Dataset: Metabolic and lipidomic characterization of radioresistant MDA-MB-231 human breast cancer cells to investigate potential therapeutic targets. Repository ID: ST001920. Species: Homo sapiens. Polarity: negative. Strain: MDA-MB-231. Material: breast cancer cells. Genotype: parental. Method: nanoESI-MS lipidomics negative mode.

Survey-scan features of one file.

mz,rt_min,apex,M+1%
619.2,1.00,2.8e3,-
595.0,1.00,6.1e3,-
568.1,1.00,6.0e3,-
785.2,1.00,5.8e3,-
567.4,1.00,3.8e3,-
883.6,1.00,2.9e3,-
642.0,1.00,2.7e3,-
844.7,1.00,2.4e3,82
761.2,1.00,5.3e3,74
556.6,1.00,4.2e3,-
589.4,1.00,3.3e3,-
888.6,1.01,3.5e3,-
600.4,1.01,2.9e3,-
833.7,1.01,2.9e3,-
626.1,1.01,2.8e3,-
614.4,1.01,2.6e3,-
814.6,1.01,2.4e3,-
789.4,1.01,6.2e3,-
718.6,1.01,4.5e3,-
620.1,1.01,2.8e3,65
616.7,1.01,2.6e3,-
624.2,1.01,2.5e3,-
1088.8,1.01,2.4e3,-
1067.2,1.01,2.4e3,-
615.3,1.01,2.4e3,-
716.6,1.01,2.3e3,-
637.2,1.01,2.3e3,-
834.5,1.01,3.7e3,-
614.9,1.01,2.6e3,-
568.8,1.01,2.6e3,-
1012.5,1.01,2.5e3,-
619.3,1.01,2.4e3,-
582.3,1.01,5.5e3,-
639.4,1.01,2.7e3,-
812.4,1.01,2.6e3,-
721.6,1.01,2.5e3,-
859.6,1.01,2.4e3,-
1063.4,1.01,2.3e3,-
567.2,1.01,5.6e3,-
552.2,1.01,3.8e3,-
